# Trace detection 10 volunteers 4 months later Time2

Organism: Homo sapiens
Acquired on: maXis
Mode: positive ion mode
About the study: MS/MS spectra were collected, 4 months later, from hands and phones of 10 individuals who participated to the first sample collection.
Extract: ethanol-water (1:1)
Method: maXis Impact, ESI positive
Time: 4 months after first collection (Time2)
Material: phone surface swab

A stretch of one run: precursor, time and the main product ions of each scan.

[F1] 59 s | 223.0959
98.972 45
125.064 19
133.980 37
134.942 30
141.962 46
147.111 42
149.051 57
150.056 47
159.972 39
169.869 8
180.946 31
185.987 34
187.106 23
188.128 61
189.139 43
190.951 41
207.097 43
216.970 42
223.095 100

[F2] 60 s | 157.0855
79.020 16
84.067 13
91.009 22
97.987 18
106.991 16
112.066 14
113.097 22
115.953 19
121.103 15
128.001 11
128.116 18
133.053 14
135.025 7
137.026 14
137.154 4
139.015 19
139.039 18
141.013 4
141.060 12
141.085 20
144.080 24
145.038 22
147.043 25
148.993 24
150.967 16
157.083 100

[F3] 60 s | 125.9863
84.959 51
94.022 93
98.075 82
99.004 100
106.025 86
109.067 81
110.975 73
120.985 65

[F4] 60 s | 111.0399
78.991 19
79.020 100
87.003 47
88.005 38
89.001 16
89.025 41
90.983 20
91.032 56
92.030 32
93.068 35
96.894 53
97.014 43
97.028 43
98.006 49
99.016 40
100.010 43
100.032 43
100.854 13
102.037 45
103.852 47

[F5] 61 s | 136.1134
83.012 8
115.944 19
117.983 32
118.942 20
133.055 37
136.111 100

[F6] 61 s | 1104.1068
165.089 17
179.063 15
181.090 6
183.100 100
184.099 15
185.038 28
185.076 18
320.979 11
339.953 21
341.209 16
399.701 16
450.955 8
485.122 17
536.920 17
566.049 14
671.231 17
703.902 16
795.667 15
802.514 17
809.198 9
820.936 18
829.988 12
886.932 5
893.411 6
897.931 8
901.830 14
917.966 11
943.976 11
1005.959 12
1034.155 15
1041.926 7
1047.169 14
1057.906 11
1071.608 8

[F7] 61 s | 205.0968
84.091 59
109.063 52
117.935 35
131.088 45
131.967 26
141.096 21
143.110 71
146.062 87
153.962 50
158.957 46
159.974 39
170.058 11
171.046 60
186.960 80
187.008 41
187.028 31
188.075 100
189.077 52
198.967 28

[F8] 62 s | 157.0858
84.087 15
93.072 18
111.082 20
125.003 24
133.973 14
134.981 20
137.028 33
138.030 33
139.072 16
139.960 17
157.084 100

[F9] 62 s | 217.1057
102.055 19
107.090 13
113.966 3
125.062 15
125.094 24
130.965 22
141.839 15
157.010 16
157.085 16
159.061 17
160.097 7
162.943 16
171.035 20
171.056 16
177.978 19
180.970 18
183.110 13
186.003 14
195.939 9
198.048 19
199.133 18
207.037 6
209.021 13
217.108 100

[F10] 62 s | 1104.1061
179.077 21
181.087 22
183.040 19
183.061 19
183.100 100
183.220 10
184.103 17
185.114 11
300.873 14
436.908 20
504.695 21
585.783 14
628.044 10
697.528 15
701.744 10
727.429 29
740.812 16
756.933 18
789.985 8
842.338 13
866.005 21
891.098 17
926.991 14
929.999 11
943.943 21
944.006 16
946.213 12
975.422 13
1002.623 9
1059.992 12
1062.955 12
1077.996 16

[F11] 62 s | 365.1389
166.118 65
167.071 49
168.066 63
181.053 27
183.106 78
191.119 73
195.123 44
207.106 30
209.084 100
227.028 67
239.252 56
243.100 73
244.028 59
251.077 75
251.891 48
262.029 78
281.184 54
284.152 49
307.091 58
308.960 8
309.205 72
321.128 57
325.081 53
325.164 44
333.907 35
339.208 33
346.990 48

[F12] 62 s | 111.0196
88.023 75
92.068 26
97.010 70
97.028 100
100.010 95
101.850 27
106.017 66

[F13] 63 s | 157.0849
75.969 15
97.065 19
100.050 21
100.996 30
106.993 50
111.043 23
113.962 20
116.034 29
116.964 26
120.043 20
137.026 26
139.081 27
142.998 28
147.029 9
157.086 100

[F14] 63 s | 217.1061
100.990 15
101.068 23
115.976 14
151.057 20
156.960 13
158.099 11
158.963 18
171.142 19
176.950 15
183.102 16
189.058 21
195.018 16
197.922 17
199.105 14
217.105 100

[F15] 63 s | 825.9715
245.894 36
247.920 32
251.086 29
266.887 29
268.884 35
318.932 20
339.292 21
357.922 32
360.260 25
407.984 20
427.903 22
451.910 28
452.918 31
453.948 20
468.931 24
469.932 28
481.408 24
487.457 30
546.062 34
560.970 47
561.915 30
568.931 22
582.958 32
590.682 31
627.052 22
642.541 25
645.961 29
660.964 40
661.409 28
693.945 25
695.931 20
696.934 27
727.107 23
739.394 29
780.655 37
825.963 100

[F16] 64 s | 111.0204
79.017 100
87.003 60
88.023 74
96.007 94
99.012 89
109.036 99

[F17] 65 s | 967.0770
264.930 16
358.977 17
370.896 16
372.073 17
427.989 15
506.799 14
519.938 12
566.944 11
578.694 7
583.800 7
586.158 11
590.991 16
677.975 8
678.956 7
678.993 13
682.950 7
705.492 17
705.852 11
707.412 13
731.099 15
736.836 15
745.782 12
760.929 15
774.494 12
774.572 24
789.996 14
791.009 10
903.815 12
917.683 10
922.012 100
922.080 9
923.017 14
924.002 17
924.103 15
925.004 9
950.466 17

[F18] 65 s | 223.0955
94.984 6
109.103 36
110.975 60
126.054 47
141.952 41
155.969 44
159.969 100
165.048 42
171.895 14
172.899 19
173.787 19
175.017 19
175.961 44
181.798 12
182.978 38
183.051 69
194.979 44
205.126 49
207.097 37
210.147 44
223.094 80

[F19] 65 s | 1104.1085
181.080 14
182.088 18
183.097 100
184.100 19
185.062 21
185.100 12
197.124 14
199.054 10
203.056 15
340.099 15
383.098 16
454.753 4
472.368 5
504.807 12
719.084 11
730.061 10
743.979 13
790.780 11
794.388 17
794.786 6
796.622 7
798.089 5
798.713 8
810.948 13
821.586 13
869.686 6
921.997 16
933.218 13
943.991 28
944.983 18
960.481 12
964.396 10
1041.952 10

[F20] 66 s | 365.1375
151.890 35
158.086 46
165.168 32
168.928 50
183.040 30
183.102 76
205.109 35
222.074 35
223.203 36
223.994 14
233.110 26
245.071 31
252.150 30
268.926 32
269.034 11
281.187 75
302.927 10
303.059 43
304.939 39
310.066 42
318.033 18
318.072 24
320.939 30
336.078 27
338.992 31
339.208 28
342.217 18
342.342 16
345.128 24
365.135 100

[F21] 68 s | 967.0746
267.154 17
320.932 12
321.928 18
391.976 12
431.951 10
458.500 18
504.923 13
517.002 11
520.951 12
525.827 5
534.833 5
543.957 21
551.844 15
565.902 7
566.219 3
593.801 9
595.951 11
644.904 11
656.464 13
657.933 7
667.930 13
675.114 14
677.985 16
701.080 13
703.496 15
736.760 11
789.984 10
790.993 10
846.884 13
922.003 100
922.386 5
923.016 27
923.528 5
924.266 6
927.282 6
928.883 13

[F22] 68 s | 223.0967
97.967 42
113.093 45
141.957 39
143.110 37
153.045 36
158.034 46
166.062 38
169.019 44
172.109 42
181.066 45
182.989 73
183.026 44
183.102 33
184.035 54
185.003 55
200.960 54
205.126 37
207.140 37
212.227 28
223.096 100

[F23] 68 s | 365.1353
108.926 6
172.047 55
174.078 62
181.053 40
183.096 100
188.074 49
205.083 35
209.075 63
230.051 43
238.071 44
257.970 62
283.957 53
284.041 22
293.033 44
297.198 65
302.695 63
317.047 56
319.202 32
341.249 55
358.981 29
360.121 66
363.194 38

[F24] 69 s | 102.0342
79.018 65
80.070 4
82.020 15
83.039 10
84.960 15
88.024 100
90.865 3
91.028 15
97.029 27

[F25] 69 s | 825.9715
169.051 28
183.099 37
262.954 18
266.890 27
270.973 27
280.904 28
283.143 32
298.981 39
312.939 20
336.822 28
337.901 34
342.007 26
415.402 28
431.934 30
561.913 19
580.098 31
581.954 18
593.136 17
599.932 17
601.981 17
612.077 20
614.586 23
646.087 25
649.187 24
651.079 22
652.771 23
660.135 35
677.438 30
677.945 22
681.874 20
690.036 24
693.939 27
695.941 18
736.647 19
798.533 22
825.967 100

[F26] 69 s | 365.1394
114.092 21
157.092 23
183.098 23
192.152 19
200.064 24
207.117 6
240.969 3
253.118 7
269.190 17
279.109 18
298.018 16
305.047 18
319.152 20
331.051 11
333.249 15
345.124 19
345.227 15
345.838 12
349.162 19
363.103 20
363.152 15
363.216 19
363.262 10
365.140 100

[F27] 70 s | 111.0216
77.993 19
79.016 45
82.987 47
87.004 100
88.021 39
89.000 8
91.025 19
93.070 43
96.013 50
97.951 38
98.915 32
98.958 35
99.014 50
100.032 29
109.036 50

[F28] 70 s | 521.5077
132.106 44
143.110 27
205.088 25
216.990 41
267.160 40
274.978 32
299.910 15
305.043 30
321.135 39
337.107 26
355.903 36
358.155 27
360.906 44
396.964 7
407.087 27
416.977 36
417.054 36
427.256 38
437.169 33
442.466 18
442.495 50
443.530 43
453.947 26
455.237 12
461.967 30
485.249 40
498.489 78
498.983 41
499.513 22
500.999 32
501.015 26
507.500 100
507.861 50
508.484 19

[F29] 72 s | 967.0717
132.111 29
183.104 29
288.935 23
321.931 17
338.878 16
356.989 23
432.948 20
433.951 18
469.966 12
545.969 22
565.949 17
565.982 14
588.333 13
593.078 27
595.956 21
596.874 12
638.516 19
677.984 20
685.063 15
697.942 16
724.902 26
750.414 15
790.002 27
845.812 19
850.710 16
857.369 26
876.908 15
911.087 16
922.021 100
923.025 18
924.024 18
926.639 18
928.154 17
941.480 25
942.983 24
955.898 21

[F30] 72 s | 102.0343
79.019 100
84.959 47
88.002 21
88.024 99
91.027 16
97.030 60
100.034 18

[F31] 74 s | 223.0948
113.965 26
135.083 26
141.957 26
142.957 28
152.954 21
155.996 23
158.911 12
159.968 28
162.897 26
177.008 29
177.978 21
180.943 23
180.994 10
181.849 10
182.994 22
187.112 14
200.980 26
205.082 29
205.890 24
213.057 33
223.095 100

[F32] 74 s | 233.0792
109.103 74
119.059 77
131.004 100
154.996 55
155.028 58
186.978 94
190.127 73
197.085 95
214.086 63
220.863 56

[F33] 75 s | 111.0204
83.085 83
87.005 66
88.023 61
90.008 57
97.030 100
99.016 80
100.010 73
100.090 29
101.128 29
104.995 27
109.028 77

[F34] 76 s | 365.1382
161.832 3
181.082 24
183.096 31
189.080 19
191.204 24
192.875 24
199.988 17
200.106 18
205.089 24
223.089 20
249.157 6
254.859 23
256.865 19
265.072 24
268.877 25
269.243 18
270.950 24
279.072 24
292.026 22
303.142 22
317.182 31
323.186 23
333.241 21
339.226 11
359.237 17
365.135 100

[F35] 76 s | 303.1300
132.979 36
137.060 100
142.017 23
161.063 46
165.020 38
181.021 38
181.061 32
191.141 37
204.072 18
217.087 47
235.092 28
245.066 43
247.770 44
261.046 44
263.022 42
274.176 16
275.064 41
277.071 39
279.105 41
285.273 32
301.059 36

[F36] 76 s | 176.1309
79.055 27
97.063 23
101.022 29
106.995 37
133.046 24
137.098 27
141.091 47
151.941 27
158.006 100
158.971 27
159.097 70

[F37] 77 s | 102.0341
79.018 100
79.099 5
84.964 15
88.023 98
88.081 7
93.934 4
95.927 15
100.033 25

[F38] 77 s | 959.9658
183.100 31
336.884 38
345.675 13
367.133 34
419.329 34
424.480 30
462.934 34
488.917 36
499.486 45
499.829 44
510.232 16
593.553 43
612.786 10
618.583 31
656.749 41
662.012 56
689.080 7
690.773 12
714.799 25
724.045 27
752.880 23
757.869 28
770.025 19
773.774 19
777.221 24
779.392 16
791.093 29
835.961 22
847.758 28
848.708 18
848.859 8
900.091 26
957.670 9
957.962 100
958.021 25
959.968 46

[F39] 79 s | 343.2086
96.081 16
105.028 11
133.973 16
155.066 5
163.076 46
174.996 16
181.085 9
183.099 100
185.011 17
185.103 17
217.815 7
231.012 13
245.161 12
251.042 16
252.175 14
269.243 14
273.116 18
283.984 15
320.024 18
320.059 11
322.042 12
327.191 7
341.201 12
341.264 16
341.289 18

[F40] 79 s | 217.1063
97.063 71
97.992 65
105.073 80
128.071 49
143.057 64
151.079 100
152.900 54
153.018 89
153.047 80
154.989 85
157.082 69
157.964 32
172.133 41
174.047 66
174.084 51
177.004 69
182.986 49
183.088 56
186.125 65
189.115 71
189.926 44
199.088 56
199.122 57
202.212 21
